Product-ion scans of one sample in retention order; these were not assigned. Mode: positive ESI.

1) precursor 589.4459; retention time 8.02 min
589.444 <999> | 411.373 <232> | 412.374 <62> | 429.378 <12> | 393.356 <9> | 587.311 <8> | 587.419 <8> | 317.188 <7>

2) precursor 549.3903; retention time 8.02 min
549.391 <999> | 546.421 <429> | 547.382 <125> | 337.114 <113> | 547.425 <84> | 338.117 <42> | 233.082 <20>

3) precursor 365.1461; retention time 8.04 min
365.147 <999> | 243.112 <113>

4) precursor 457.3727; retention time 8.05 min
455.364 <999> | 421.357 <562> | 422.362 <248> | 439.371 <202> | 437.351 <110> | 133.104 <88> | 175.156 <86> | 441.375 <71> | 403.361 <69> | 215.148 <65> | 419.344 <59> | 189.168 <59> | 301.266 <59> | 161.138 <56> | 135.121 <54> | 440.379 <53> | 283.212 <50> | 149.061 <47> | 173.137 <47> | 135.083 <46>

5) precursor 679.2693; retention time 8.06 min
365.146 <999> | 337.114 <485> | 677.498 <409> | 366.149 <220> | 338.118 <98>

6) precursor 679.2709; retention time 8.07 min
365.146 <999> | 337.113 <562> | 677.503 <395> | 366.147 <259> | 338.115 <111> | 367.151 <31>

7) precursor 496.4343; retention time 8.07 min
441.222 <999> | 493.345 <962> | 439.206 <442> | 494.345 <303> | 133.087 <276> | 385.164 <227> | 365.202 <220> | 442.224 <200>

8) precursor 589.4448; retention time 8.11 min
589.444 <999> | 411.373 <751> | 412.380 <197> | 317.180 <52> | 393.364 <40> | 337.116 <39> | 587.390 <37> | 277.221 <34>

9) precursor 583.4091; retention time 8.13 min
583.409 <999> | 267.161 <36> | 581.388 <27> | 580.411 <25> | 580.370 <25> | 581.439 <21> | 177.116 <18>

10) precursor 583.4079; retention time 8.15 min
583.406 <999> | 582.452 <19>

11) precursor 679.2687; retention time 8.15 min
365.145 <999> | 337.114 <464> | 366.149 <239> | 338.119 <82> | 677.505 <56> | 677.435 <36>

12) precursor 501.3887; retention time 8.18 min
501.389 <999> | 499.358 <23> | 498.290 <22> | 109.104 <19>

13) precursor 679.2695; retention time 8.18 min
365.145 <999> | 337.114 <528> | 366.147 <257> | 338.118 <105> | 677.487 <45>

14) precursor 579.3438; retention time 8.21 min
263.001 <999> | 180.995 <389> | 235.006 <331> | 244.991 <172> | 319.067 <143> | 264.007 <94> | 162.983 <88> | 216.995 <84> | 219.012 <80> | 199.004 <80> | 153.000 <77> | 237.059 <66> | 449.202 <61> | 393.140 <56> | 375.128 <42> | 236.011 <41> | 191.014 <37> | 281.014 <36> | 337.075 <32>

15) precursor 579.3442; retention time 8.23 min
263.002 <999> | 180.994 <447> | 235.006 <370> | 244.991 <194> | 319.065 <142> | 219.010 <99> | 264.006 <93> | 237.059 <92> | 199.006 <84> | 216.996 <81> | 449.205 <77> | 152.998 <66> | 162.982 <61> | 375.130 <61> | 393.142 <46> | 281.013 <35> | 337.078 <34>

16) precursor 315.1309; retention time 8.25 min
149.063 <999> | 105.036 <296> | 150.068 <117> | 106.037 <31>

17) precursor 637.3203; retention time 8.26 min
581.257 <999> | 637.322 <420> | 582.261 <311> | 525.193 <310> | 393.097 <295> | 337.033 <217> | 526.196 <85> | 394.099 <63> | 147.121 <57> | 583.263 <49> | 469.128 <47> | 239.053 <33>

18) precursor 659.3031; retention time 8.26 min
659.303 <999> | 657.472 <161> | 583.260 <24> | 581.258 <24> | 136.065 <20>

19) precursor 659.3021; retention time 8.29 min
659.303 <999> | 657.467 <112> | 601.324 <31> | 657.383 <24>

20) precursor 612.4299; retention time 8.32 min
612.429 <999> | 609.422 <46> | 283.270 <43> | 315.102 <37> | 609.920 <28> | 337.112 <27> | 317.181 <25> | 269.133 <19> | 610.444 <18> | 175.136 <17> | 610.346 <17>

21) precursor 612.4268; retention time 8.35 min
612.428 <999> | 317.180 <38> | 609.415 <31> | 610.351 <22> | 609.343 <22> | 283.271 <22> | 117.093 <21> | 429.294 <21> | 269.146 <20> | 331.103 <17> | 315.105 <17> | 389.182 <16> | 609.923 <15>

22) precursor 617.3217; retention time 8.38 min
617.321 <999> | 540.019 <705> | 558.029 <284> | 315.104 <283> | 478.000 <250> | 561.259 <196> | 269.142 <191> | 259.042 <159> | 389.181 <130> | 413.989 <123> | 393.980 <122> | 614.441 <110> | 615.443 <108> | 476.004 <106> | 179.073 <98> | 455.997 <97> | 317.182 <92> | 613.941 <90> | 415.981 <90> | 543.248 <72> | 331.961 <72> | 487.179 <70> | 333.114 <66> | 515.250 <64> | 167.070 <63> | 331.100 <61> | 390.181 <54> | 353.976 <49>

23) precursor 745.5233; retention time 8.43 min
745.523 <999> | 337.107 <29> | 743.500 <29>

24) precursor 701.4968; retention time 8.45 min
701.497 <999> | 365.148 <30> | 337.112 <26> | 699.452 <14> | 401.240 <13>

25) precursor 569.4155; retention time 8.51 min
569.415 <999> | 368.359 <126> | 311.302 <50> | 567.385 <38> | 369.366 <29> | 123.121 <16>

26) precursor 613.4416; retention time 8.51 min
613.441 <999> | 611.421 <174> | 611.916 <79> | 317.183 <25>

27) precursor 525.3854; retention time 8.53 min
525.388 <999> | 523.367 <156>

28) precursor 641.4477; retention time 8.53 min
641.448 <999> | 325.208 <48> | 639.429 <37> | 337.115 <35>

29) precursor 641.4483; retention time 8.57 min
641.448 <999> | 325.206 <30> | 337.113 <25> | 117.093 <18> | 447.302 <18> | 639.398 <14> | 389.267 <13> | 638.414 <13> | 621.434 <13>

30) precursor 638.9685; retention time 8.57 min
637.467 <999> | 117.095 <909> | 635.502 <885> | 309.288 <844> | 325.203 <819> | 621.433 <762> | 337.117 <671>

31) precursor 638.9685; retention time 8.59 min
325.205 <999> | 637.438 <616> | 636.489 <524> | 337.112 <479> | 637.404 <458> | 117.096 <433> | 331.226 <346>

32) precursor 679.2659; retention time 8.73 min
365.143 <999> | 337.112 <505> | 366.148 <217> | 338.115 <88> | 677.453 <49>

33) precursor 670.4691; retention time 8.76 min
670.468 <999> | 668.431 <34> | 667.533 <32> | 667.412 <29> | 117.092 <21> | 668.526 <18> | 621.428 <14>

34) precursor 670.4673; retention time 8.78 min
670.468 <999> | 667.415 <39> | 667.525 <32> | 447.298 <16> | 337.112 <13> | 668.401 <13> | 117.094 <12> | 668.522 <12> | 505.348 <11> | 563.386 <10> | 621.423 <10> | 155.110 <9>

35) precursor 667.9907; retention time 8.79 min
665.499 <999> | 337.113 <930> | 175.141 <874> | 389.253 <860> | 505.333 <757> | 665.448 <687> | 117.096 <652> | 664.493 <645> | 313.206 <576> | 365.145 <569> | 563.388 <562>

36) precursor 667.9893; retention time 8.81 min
665.500 <999> | 337.113 <976> | 665.469 <914> | 175.138 <805> | 447.305 <805> | 157.104 <737> | 666.430 <674> | 389.259 <577> | 563.387 <537> | 365.143 <451> | 505.341 <451>

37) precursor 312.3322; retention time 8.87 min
312.333 <999> | 149.062 <901> | 105.035 <279> | 88.076 <115> | 116.975 <54>

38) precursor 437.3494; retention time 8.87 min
437.349 <999> | 419.337 <27> | 287.243 <19> | 135.122 <15> | 423.373 <15> | 205.164 <14> | 133.104 <13> | 137.135 <12> | 233.196 <12> | 235.172 <10>

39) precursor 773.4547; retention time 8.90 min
459.332 <999> | 337.113 <402> | 460.336 <321> | 338.112 <122> | 461.342 <72> | 771.473 <49> | 770.547 <47>

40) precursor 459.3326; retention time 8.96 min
459.331 <999> | 439.363 <102> | 411.367 <73> | 457.322 <42> | 137.134 <34> | 243.210 <34>

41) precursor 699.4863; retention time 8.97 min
699.487 <999> | 117.093 <16> | 337.118 <12> | 505.351 <11> | 459.332 <11> | 175.139 <9> | 447.298 <9> | 389.250 <9> | 101.096 <9> | 81.031 <8>

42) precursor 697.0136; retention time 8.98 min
695.486 <999> | 186.128 <991> | 175.134 <930> | 447.302 <884> | 176.142 <861> | 679.474 <784> | 117.093 <738> | 459.324 <715> | 621.427 <692> | 694.474 <646> | 157.095 <638> | 505.338 <607>

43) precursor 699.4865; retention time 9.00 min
699.487 <999> | 117.093 <28> | 337.109 <17> | 447.298 <16> | 313.199 <12> | 679.486 <11> | 696.482 <11> | 389.263 <10> | 215.145 <10> | 233.177 <9> | 157.127 <9> | 505.351 <8> | 175.136 <8>

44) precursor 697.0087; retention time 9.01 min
693.472 <999> | 505.345 <801> | 694.466 <682> | 337.107 <568> | 695.476 <537> | 117.096 <506> | 563.372 <489> | 371.252 <467> | 389.266 <453> | 331.213 <422> | 137.108 <392> | 679.479 <357> | 175.138 <339>

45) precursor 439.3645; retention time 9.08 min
439.364 <999> | 121.102 <55> | 287.245 <53> | 233.194 <41> | 301.224 <41> | 233.158 <34> | 421.344 <32> | 135.120 <31> | 107.087 <31> | 302.222 <30> | 109.103 <29> | 215.185 <29> | 123.116 <28> | 191.114 <28> | 437.346 <28>

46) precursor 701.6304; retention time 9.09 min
699.486 <999> | 699.988 <696> | 384.334 <496> | 401.358 <223> | 698.485 <214> | 665.609 <181> | 698.979 <155> | 385.333 <94> | 355.306 <70> | 666.616 <70> | 402.361 <63> | 365.140 <50>

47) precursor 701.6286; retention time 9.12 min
699.487 <999> | 699.990 <851> | 384.331 <846> | 401.358 <396> | 698.977 <329> | 698.481 <256> | 665.612 <249> | 402.364 <153> | 666.608 <148> | 385.334 <126> | 365.141 <84> | 355.309 <77> | 337.111 <59> | 367.308 <52> | 131.085 <42> | 201.165 <42> | 667.618 <41> | 99.078 <40> | 117.070 <34>

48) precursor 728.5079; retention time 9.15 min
728.508 <999> | 725.506 <164> | 725.841 <149> | 726.176 <125> | 726.520 <69> | 724.980 <28> | 726.842 <25> | 447.309 <20> | 233.175 <17> | 563.388 <16> | 175.133 <15>

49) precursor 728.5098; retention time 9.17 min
728.508 <999> | 725.839 <89> | 725.508 <78> | 726.174 <58> | 726.511 <31> | 725.411 <16> | 563.388 <14> | 505.348 <13> | 233.181 <10> | 389.248 <10> | 724.980 <9> | 371.240 <8> | 447.296 <8> | 117.092 <8> | 726.841 <7>

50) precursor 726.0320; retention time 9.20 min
447.300 <999> | 723.409 <981> | 724.475 <966> | 389.256 <930> | 186.128 <893> | 505.350 <806> | 563.384 <687> | 117.095 <641> | 723.607 <518> | 679.462 <486> | 621.434 <458> | 337.112 <453> | 724.425 <444> | 448.299 <417> | 723.366 <412> | 175.137 <403> | 215.146 <371>

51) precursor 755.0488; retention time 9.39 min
621.431 <999> | 117.092 <904> | 505.340 <671> | 563.383 <653> | 447.300 <630> | 679.461 <554> | 389.256 <544> | 175.135 <540> | 157.106 <531> | 337.114 <522> | 215.148 <490> | 233.178 <410> | 186.126 <396> | 159.140 <373> | 669.442 <360> | 753.536 <360> | 291.216 <351>

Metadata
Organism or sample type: Homo sapiens
Instrument: maXis
Preparation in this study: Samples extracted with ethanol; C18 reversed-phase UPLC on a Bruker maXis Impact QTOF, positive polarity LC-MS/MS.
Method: C18 RP-UPLC maXis Impact positive mode
Material: skin swab
Clinical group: healthy late preterm infant
MassIVE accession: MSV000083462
